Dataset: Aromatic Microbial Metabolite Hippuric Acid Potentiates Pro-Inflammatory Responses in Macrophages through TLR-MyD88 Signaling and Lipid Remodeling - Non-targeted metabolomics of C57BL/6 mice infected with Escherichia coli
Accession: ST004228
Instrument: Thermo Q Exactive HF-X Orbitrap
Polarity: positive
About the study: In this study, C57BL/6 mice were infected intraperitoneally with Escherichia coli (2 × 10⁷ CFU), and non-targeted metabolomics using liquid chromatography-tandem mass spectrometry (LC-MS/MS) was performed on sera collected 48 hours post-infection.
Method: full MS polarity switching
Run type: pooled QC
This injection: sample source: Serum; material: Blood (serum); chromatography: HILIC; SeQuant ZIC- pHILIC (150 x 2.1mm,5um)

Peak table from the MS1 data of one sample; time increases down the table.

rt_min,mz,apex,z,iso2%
1.85,493.1404,6.5e5,-,-
1.85,60.5931,6.0e5,-,-
1.85,127.0317,5.9e5,-,-
1.85,130.8396,4.7e5,-,-
1.85,136.3357,4.6e5,-,-
1.85,416.2285,4.1e5,-,-
1.87,55.2594,5.6e6,-,-
1.87,300.2024,1.4e6,-,-
1.87,502.3297,9.0e5,-,-
1.89,55.2598,4.8e6,-,-
1.89,478.3297,2.4e6,-,-
1.89,124.3343,2.0e6,-,-
1.89,124.3357,1.9e6,-,-
1.89,480.3456,1.3e6,-,-
1.89,86.0966,9.9e5,-,-
1.89,584.3355,9.4e5,-,-
1.89,120.0810,8.5e5,-,-
1.89,499.5722,6.8e5,-,-
1.89,394.2958,6.1e5,-,-
1.89,127.0305,5.2e5,-,-
1.89,424.3063,4.1e5,-,-
1.89,730.4649,3.5e5,-,-
1.91,482.3249,7.0e6,1,-
1.91,239.1493,5.0e6,1,-
1.91,482.3614,4.5e6,1,-
1.91,370.2957,3.8e6,1,-
1.91,174.1128,2.9e6,-,-
1.91,104.1072,2.6e6,-,-
1.91,208.0972,1.5e6,-,-
1.91,540.3670,1.4e6,1,-
1.91,396.3114,1.0e6,-,-
1.91,220.1101,9.6e5,-,-
1.91,132.1022,6.1e5,-,-
1.91,332.8722,4.9e5,-,-
1.91,348.2255,4.8e5,-,-
1.93,468.3092,7.0e6,1,-
1.93,372.3113,3.5e6,1,-
1.93,256.1758,3.4e6,-,-
1.93,368.2800,1.5e6,-,-
1.93,156.1386,1.2e6,-,-
